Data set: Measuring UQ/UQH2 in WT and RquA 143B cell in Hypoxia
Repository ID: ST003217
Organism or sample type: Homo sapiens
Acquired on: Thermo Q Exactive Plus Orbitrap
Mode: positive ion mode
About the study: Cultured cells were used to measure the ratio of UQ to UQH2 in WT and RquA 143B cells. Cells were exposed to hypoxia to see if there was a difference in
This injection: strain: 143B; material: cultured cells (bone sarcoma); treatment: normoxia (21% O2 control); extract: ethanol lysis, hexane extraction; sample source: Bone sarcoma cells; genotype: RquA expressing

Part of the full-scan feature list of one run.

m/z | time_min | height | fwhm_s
924.269 | 4.62 | 1.1e5 | 2
618.553 | 4.62 | 1.0e5 | 2
753.548 | 4.62 | 7.2e4 | 4
620.606 | 4.62 | 4.2e4 | 2
626.616 | 4.62 | 1.4e5 | 5
608.580 | 4.62 | 9.1e4 | 6
627.629 | 4.62 | 5.5e4 | 3
740.564 | 4.62 | 3.8e4 | 1
872.733 | 4.62 | 3.7e4 | 2
625.475 | 4.62 | 7.3e4 | 2
872.720 | 4.62 | 3.6e4 | 1
696.473 | 4.62 | 5.6e4 | 3
644.579 | 4.63 | 9.8e4 | 2
677.602 | 4.63 | 3.7e4 | 1
676.611 | 4.63 | 8.3e4 | 2
724.505 | 4.63 | 1.0e5 | 3
606.611 | 4.63 | 1.0e5 | 5
767.567 | 4.63 | 6.0e4 | 1
602.616 | 4.63 | 6.0e4 | 3
702.623 | 4.63 | 3.7e4 | 2
777.560 | 4.63 | 3.5e4 | 2
833.575 | 4.64 | 8.0e4 | 1
840.727 | 4.64 | 4.9e4 | 4
799.646 | 4.64 | 5.5e4 | 2
838.592 | 4.64 | 5.5e4 | 1
832.553 | 4.64 | 4.1e4 | 1
649.538 | 4.64 | 3.9e4 | 3
806.563 | 4.64 | 4.5e4 | 2
725.526 | 4.64 | 4.1e4 | 1
766.556 | 4.64 | 1.5e5 | 7
608.577 | 4.64 | 6.7e4 | 1
600.610 | 4.64 | 1.5e5 | 6
617.641 | 4.64 | 1.1e5 | 4
838.612 | 4.64 | 1.1e5 | 2
807.407 | 4.64 | 1.0e5 | 3
642.659 | 4.64 | 9.8e4 | 5
721.500 | 4.64 | 7.6e4 | 3
785.586 | 4.64 | 6.6e4 | 2
825.649 | 4.64 | 6.6e4 | 4
833.593 | 4.64 | 6.1e4 | 0
802.633 | 4.64 | 5.5e4 | 3
656.636 | 4.64 | 3.7e4 | 1
767.036 | 4.64 | 3.1e4 | 3
806.406 | 4.65 | 1.1e5 | 3
820.614 | 4.65 | 8.2e4 | 1
627.621 | 4.65 | 6.9e4 | 3
648.434 | 4.65 | 6.3e4 | 3
788.901 | 4.65 | 5.9e4 | 6
691.919 | 4.65 | 5.6e4 | 2
818.604 | 4.65 | 5.1e4 | 1
660.662 | 4.65 | 4.1e4 | 4
733.425 | 4.65 | 1.0e5 | 0
704.404 | 4.65 | 7.8e4 | 2
825.658 | 4.65 | 4.2e4 | 2
688.442 | 4.65 | 1.3e5 | 2
680.237 | 4.65 | 8.2e4 | 3
755.563 | 4.65 | 5.7e4 | 3
777.567 | 4.65 | 5.3e4 | 5
946.765 | 4.65 | 3.4e4 | 3
663.088 | 4.65 | 9.1e4 | 1
808.408 | 4.65 | 8.3e4 | 3
662.954 | 4.65 | 5.9e4 | 2
691.416 | 4.65 | 5.2e4 | 1
633.412 | 4.65 | 4.4e4 | 3
647.426 | 4.65 | 4.4e4 | 2
608.496 | 4.65 | 3.1e4 | 1
841.727 | 4.65 | 3.0e4 | 1
977.775 | 4.65 | 3.0e4 | 3
836.565 | 4.65 | 1.6e5 | 3
862.696 | 4.65 | 6.2e4 | 1
712.428 | 4.65 | 3.9e4 | 1
837.580 | 4.66 | 1.3e5 | 3
920.731 | 4.66 | 4.1e4 | 5
752.955 | 4.66 | 3.3e4 | 1
606.386 | 4.66 | 3.3e4 | 2
732.939 | 4.66 | 1.3e5 | 2
767.569 | 4.66 | 6.9e4 | 1
664.021 | 4.66 | 6.7e4 | 2
692.417 | 4.66 | 3.7e4 | 1
765.385 | 4.66 | 3.4e4 | 1
723.519 | 4.66 | 1.2e5 | 2
670.411 | 4.66 | 3.5e4 | 2
686.349 | 4.66 | 4.2e4 | 0
892.691 | 4.66 | 8.4e4 | 9
645.545 | 4.66 | 5.6e4 | 1
607.603 | 4.66 | 3.9e4 | 2
789.903 | 4.67 | 3.0e4 | 3
728.476 | 4.67 | 6.1e4 | 1
849.672 | 4.67 | 4.6e4 | 1
793.587 | 4.67 | 1.2e5 | 3
637.537 | 4.67 | 5.1e4 | 1
893.699 | 4.67 | 6.3e4 | 8
806.574 | 4.67 | 6.1e4 | 1
678.493 | 4.67 | 3.2e4 | 1
833.595 | 4.68 | 8.6e4 | 2
605.606 | 4.68 | 8.6e4 | 2
635.649 | 4.68 | 8.5e4 | 2
618.622 | 4.68 | 8.5e4 | 5
627.632 | 4.68 | 6.0e4 | 2
740.557 | 4.68 | 4.8e4 | 1
619.617 | 4.68 | 4.5e4 | 5
819.600 | 4.68 | 4.4e4 | 1
609.580 | 4.68 | 4.1e4 | 5
662.572 | 4.68 | 4.0e4 | 1
647.450 | 4.68 | 3.0e4 | 1
600.605 | 4.68 | 9.3e4 | 1
658.646 | 4.69 | 7.0e4 | 4
760.216 | 4.69 | 6.6e4 | 1
607.615 | 4.69 | 3.3e4 | 1
817.683 | 4.69 | 8.7e4 | 1
625.564 | 4.69 | 4.0e4 | 3
626.630 | 4.69 | 1.0e5 | 2
833.662 | 4.69 | 6.3e4 | 1
607.629 | 4.69 | 3.8e4 | 1
677.576 | 4.70 | 8.6e4 | 2
862.699 | 4.70 | 7.9e4 | 2
844.614 | 4.70 | 5.3e4 | 2
757.541 | 4.70 | 4.7e4 | 1
688.615 | 4.70 | 3.0e4 | 1
603.520 | 4.70 | 1.3e5 | 1
785.578 | 4.70 | 1.2e5 | 7
690.636 | 4.70 | 9.0e4 | 2
693.561 | 4.70 | 7.7e4 | 4
853.671 | 4.70 | 7.3e4 | 4
679.444 | 4.70 | 5.9e4 | 3
723.503 | 4.70 | 4.7e4 | 1
660.672 | 4.70 | 4.7e4 | 1
803.628 | 4.70 | 4.5e4 | 2
876.665 | 4.70 | 4.2e4 | 2
830.573 | 4.70 | 3.2e4 | 7
716.654 | 4.70 | 6.5e4 | 2
659.496 | 4.70 | 7.1e4 | 3
740.568 | 4.70 | 6.3e4 | 3
847.648 | 4.70 | 4.9e4 | 3
674.606 | 4.70 | 4.7e4 | 1
624.600 | 4.70 | 4.2e4 | 1
828.715 | 4.70 | 3.2e4 | 1
695.585 | 4.71 | 4.5e4 | 2
729.531 | 4.71 | 3.4e4 | 3
637.538 | 4.71 | 3.2e4 | 1
946.760 | 4.71 | 3.1e4 | 1
832.689 | 4.71 | 1.2e5 | 3
781.585 | 4.71 | 1.2e5 | 5
714.509 | 4.71 | 5.4e4 | 4
636.999 | 4.71 | 3.9e4 | 2
934.758 | 4.71 | 3.3e4 | 2
867.669 | 4.71 | 3.3e4 | 4
739.579 | 4.71 | 8.4e4 | 1
807.590 | 4.71 | 6.5e4 | 4
805.589 | 4.71 | 5.4e4 | 5
623.498 | 4.71 | 4.2e4 | 2
841.653 | 4.71 | 4.1e4 | 1
876.677 | 4.71 | 3.4e4 | 2
724.516 | 4.71 | 3.1e4 | 1
657.601 | 4.71 | 3.0e4 | 2
655.642 | 4.71 | 3.0e4 | 1
652.658 | 4.71 | 1.5e5 | 4
921.741 | 4.71 | 5.4e4 | 2
777.635 | 4.71 | 4.4e4 | 3
947.768 | 4.71 | 4.0e4 | 3
627.619 | 4.71 | 3.7e4 | 1
716.545 | 4.71 | 3.3e4 | 2
676.491 | 4.71 | 5.9e4 | 3
844.614 | 4.71 | 5.3e4 | 15
623.991 | 4.71 | 4.8e4 | 2
803.633 | 4.71 | 4.5e4 | 2
723.516 | 4.71 | 4.0e4 | 1
679.459 | 4.71 | 3.5e4 | 1
660.657 | 4.71 | 3.4e4 | 3
691.630 | 4.71 | 3.4e4 | 2
858.601 | 4.71 | 3.0e4 | 3
666.640 | 4.72 | 1.5e5 | 3
635.623 | 4.72 | 1.1e5 | 2
738.520 | 4.72 | 1.1e5 | 1
806.578 | 4.72 | 1.0e5 | 3
818.592 | 4.72 | 1.0e5 | 7
767.570 | 4.72 | 9.6e4 | 4
606.613 | 4.72 | 9.2e4 | 3
804.578 | 4.72 | 9.1e4 | 4
685.564 | 4.72 | 9.0e4 | 3
633.487 | 4.72 | 9.0e4 | 3
739.565 | 4.72 | 8.0e4 | 1
866.668 | 4.72 | 7.3e4 | 3
868.693 | 4.72 | 5.9e4 | 3
921.754 | 4.72 | 5.8e4 | 1
730.571 | 4.72 | 5.7e4 | 3
890.672 | 4.72 | 5.5e4 | 4
628.386 | 4.72 | 5.0e4 | 2
628.817 | 4.72 | 5.0e4 | 2
646.836 | 4.72 | 4.4e4 | 2
760.873 | 4.72 | 3.9e4 | 6
660.504 | 4.72 | 3.8e4 | 2
655.635 | 4.72 | 3.2e4 | 2
840.636 | 4.72 | 1.1e5 | 2
654.621 | 4.72 | 1.1e5 | 2
843.666 | 4.72 | 1.0e5 | 3
862.623 | 4.72 | 8.5e4 | 2
656.591 | 4.72 | 8.3e4 | 2
846.632 | 4.72 | 5.9e4 | 2
702.523 | 4.72 | 5.3e4 | 3
876.665 | 4.72 | 4.0e4 | 2
741.547 | 4.72 | 3.4e4 | 3
672.626 | 4.72 | 1.3e5 | 5
918.695 | 4.72 | 3.1e4 | 2
695.604 | 4.72 | 3.4e4 | 1
684.569 | 4.73 | 1.4e5 | 3
722.598 | 4.73 | 8.8e4 | 3
863.664 | 4.73 | 1.2e5 | 3
619.522 | 4.73 | 5.5e4 | 5
714.500 | 4.73 | 5.0e4 | 2
658.534 | 4.73 | 4.5e4 | 1
891.692 | 4.73 | 4.3e4 | 3
694.606 | 4.73 | 5.4e4 | 2
833.692 | 4.73 | 4.9e4 | 1
664.637 | 4.73 | 3.4e4 | 3
618.503 | 4.73 | 9.2e4 | 1
739.576 | 4.73 | 7.7e4 | 2
688.625 | 4.73 | 7.6e4 | 3
889.677 | 4.73 | 6.6e4 | 4
658.550 | 4.73 | 4.6e4 | 2
729.522 | 4.74 | 3.4e4 | 3
740.551 | 4.74 | 4.0e4 | 2
677.463 | 4.74 | 3.8e4 | 1
880.694 | 4.74 | 3.5e4 | 2
902.657 | 4.74 | 3.3e4 | 3
607.618 | 4.75 | 3.6e4 | 3
641.645 | 4.75 | 9.9e4 | 17
627.625 | 4.75 | 6.2e4 | 4
699.545 | 4.75 | 4.8e4 | 2
624.606 | 4.75 | 4.3e4 | 3
653.643 | 4.75 | 4.3e4 | 3
878.680 | 4.75 | 3.3e4 | 4
700.559 | 4.76 | 4.5e4 | 3
636.633 | 4.76 | 3.5e4 | 2
658.662 | 4.76 | 8.6e4 | 4
605.618 | 4.76 | 8.5e4 | 6
659.654 | 4.76 | 3.4e4 | 5
651.550 | 4.76 | 3.4e4 | 3
695.559 | 4.76 | 3.1e4 | 2
882.697 | 4.76 | 5.2e4 | 2
674.624 | 4.76 | 4.2e4 | 3
627.491 | 4.77 | 7.6e4 | 2
794.694 | 4.77 | 1.5e5 | 3
652.645 | 4.77 | 6.1e4 | 1
920.667 | 4.78 | 7.7e4 | 4
680.579 | 4.78 | 6.7e4 | 2
624.612 | 4.78 | 4.6e4 | 2
663.362 | 4.78 | 4.1e4 | 2
741.542 | 4.78 | 3.4e4 | 2
730.675 | 4.78 | 3.3e4 | 2
667.478 | 4.78 | 3.3e4 | 3
944.739 | 4.78 | 3.1e4 | 4
679.584 | 4.78 | 1.3e5 | 3
833.595 | 4.78 | 4.2e4 | 12
607.632 | 4.78 | 3.8e4 | 5
693.516 | 4.78 | 3.8e4 | 2
921.670 | 4.79 | 4.4e4 | 4
663.274 | 4.79 | 3.0e4 | 4
834.232 | 4.79 | 3.6e4 | 2
801.668 | 4.79 | 3.4e4 | 1
776.636 | 4.80 | 6.3e4 | 2
639.635 | 4.80 | 3.4e4 | 2
740.557 | 4.80 | 3.4e4 | 2
789.468 | 4.80 | 3.1e4 | 2
624.621 | 4.81 | 5.7e4 | 5
814.613 | 4.81 | 9.6e4 | 2
623.618 | 4.81 | 1.3e5 | 5
800.637 | 4.82 | 7.0e4 | 2
683.608 | 4.82 | 3.5e4 | 2
807.579 | 4.82 | 3.0e4 | 2
864.697 | 4.82 | 9.8e4 | 1
658.645 | 4.82 | 6.8e4 | 2
788.883 | 4.82 | 4.1e4 | 1
893.700 | 4.82 | 3.1e4 | 5
682.606 | 4.82 | 6.5e4 | 3
643.634 | 4.82 | 6.4e4 | 1
879.692 | 4.82 | 4.9e4 | 6
998.289 | 4.82 | 7.5e4 | 2
750.532 | 4.83 | 8.0e4 | 2
878.687 | 4.83 | 7.6e4 | 7
603.603 | 4.83 | 4.2e4 | 1
880.684 | 4.83 | 3.5e4 | 4
607.527 | 4.83 | 4.1e4 | 1
606.630 | 4.83 | 1.0e5 | 7
658.663 | 4.83 | 8.8e4 | 1
999.291 | 4.83 | 5.3e4 | 2
659.650 | 4.83 | 4.4e4 | 2
726.465 | 4.83 | 3.5e4 | 5
822.733 | 4.84 | 6.0e4 | 3
774.259 | 4.84 | 3.8e4 | 2
740.542 | 4.84 | 3.1e4 | 1
686.633 | 4.84 | 5.0e4 | 2
659.663 | 4.84 | 3.8e4 | 5
775.258 | 4.84 | 3.6e4 | 2
870.872 | 4.85 | 3.1e4 | 11
672.556 | 4.85 | 3.0e4 | 2
607.548 | 4.85 | 5.2e4 | 3
652.642 | 4.86 | 5.9e4 | 4
642.648 | 4.86 | 8.0e4 | 3
917.661 | 4.86 | 6.2e4 | 3
606.542 | 4.86 | 4.1e4 | 1
918.677 | 4.87 | 4.4e4 | 3
664.664 | 4.87 | 3.1e4 | 3
858.599 | 4.87 | 3.0e4 | 4
846.641 | 4.87 | 4.7e4 | 4
727.573 | 4.87 | 3.8e4 | 4
794.602 | 4.87 | 1.6e5 | 1
865.665 | 4.87 | 6.7e4 | 4
666.608 | 4.87 | 4.4e4 | 2
610.015 | 4.87 | 3.0e4 | 2
927.737 | 4.87 | 3.0e4 | 4
812.704 | 4.88 | 1.4e5 | 4
738.522 | 4.88 | 7.9e4 | 5
750.644 | 4.88 | 5.4e4 | 2
676.484 | 4.88 | 3.8e4 | 3
895.711 | 4.88 | 3.3e4 | 5
776.657 | 4.88 | 1.3e5 | 4
849.681 | 4.88 | 9.8e4 | 6
848.668 | 4.88 | 9.5e4 | 6
795.604 | 4.88 | 8.9e4 | 2
728.520 | 4.88 | 8.9e4 | 5
801.653 | 4.88 | 8.6e4 | 6
825.660 | 4.88 | 6.3e4 | 3
803.633 | 4.88 | 3.2e4 | 3
847.643 | 4.88 | 3.1e4 | 4
877.693 | 4.88 | 3.0e4 | 5
815.699 | 4.88 | 1.2e5 | 1
742.567 | 4.88 | 8.9e4 | 13
646.531 | 4.88 | 7.6e4 | 1
606.549 | 4.88 | 6.3e4 | 1
832.670 | 4.88 | 6.1e4 | 3
729.543 | 4.88 | 3.6e4 | 1
605.530 | 4.89 | 1.5e5 | 2
602.598 | 4.89 | 1.1e5 | 3
837.610 | 4.89 | 9.7e4 | 5
781.583 | 4.89 | 9.4e4 | 14
641.639 | 4.89 | 7.0e4 | 2
647.232 | 4.89 | 6.9e4 | 2
802.629 | 4.89 | 6.7e4 | 3
865.648 | 4.89 | 6.5e4 | 3
791.638 | 4.89 | 6.4e4 | 6
739.564 | 4.89 | 6.4e4 | 3
902.654 | 4.89 | 5.7e4 | 2
843.650 | 4.89 | 5.6e4 | 3
826.698 | 4.89 | 5.1e4 | 4
793.576 | 4.89 | 5.0e4 | 4
805.579 | 4.89 | 4.7e4 | 6
866.675 | 4.89 | 4.4e4 | 4
846.627 | 4.89 | 4.4e4 | 3
730.565 | 4.89 | 4.3e4 | 6
830.555 | 4.89 | 3.7e4 | 3
687.428 | 4.89 | 3.5e4 | 2
662.646 | 4.89 | 3.5e4 | 4
897.726 | 4.89 | 3.3e4 | 3
812.604 | 4.89 | 1.4e5 | 4
743.565 | 4.89 | 9.0e4 | 6
711.393 | 4.89 | 5.9e4 | 3
661.515 | 4.89 | 5.0e4 | 2
693.560 | 4.89 | 4.9e4 | 7
807.588 | 4.89 | 4.3e4 | 3
880.696 | 4.89 | 3.4e4 | 8
832.586 | 4.89 | 6.7e4 | 8
619.523 | 4.89 | 5.2e4 | 2
681.409 | 4.89 | 4.6e4 | 2
605.620 | 4.89 | 4.0e4 | 2
879.708 | 4.89 | 3.3e4 | 1
683.405 | 4.89 | 3.3e4 | 1
659.656 | 4.89 | 3.1e4 | 1
824.650 | 4.89 | 1.6e5 | 4
709.385 | 4.89 | 9.3e4 | 3
806.561 | 4.89 | 8.4e4 | 10
741.529 | 4.89 | 4.9e4 | 10
740.540 | 4.90 | 5.5e4 | 2
687.442 | 4.90 | 4.1e4 | 3
688.595 | 4.90 | 3.8e4 | 1
683.416 | 4.90 | 3.4e4 | 1
670.374 | 4.90 | 3.1e4 | 2
642.666 | 4.90 | 8.7e4 | 1
629.632 | 4.91 | 1.1e5 | 1
740.522 | 4.91 | 5.2e4 | 6
794.712 | 4.91 | 3.6e4 | 2
673.619 | 4.91 | 9.1e4 | 3
681.499 | 4.91 | 6.3e4 | 1
648.856 | 4.91 | 5.8e4 | 5
630.837 | 4.91 | 5.2e4 | 1
631.113 | 4.91 | 4.5e4 | 2
696.626 | 4.91 | 1.4e5 | 4
892.693 | 4.91 | 4.6e4 | 11
629.624 | 4.91 | 9.0e4 | 1
621.539 | 4.92 | 3.5e4 | 4
647.630 | 4.92 | 3.1e4 | 5
657.638 | 4.92 | 1.3e5 | 4
766.554 | 4.92 | 7.0e4 | 14
776.635 | 4.92 | 7.0e4 | 3
727.581 | 4.93 | 5.6e4 | 3
693.686 | 4.93 | 5.2e4 | 5
630.402 | 4.93 | 4.7e4 | 6
844.622 | 4.93 | 3.0e4 | 1
776.660 | 4.94 | 7.6e4 | 1
813.615 | 4.94 | 4.9e4 | 11
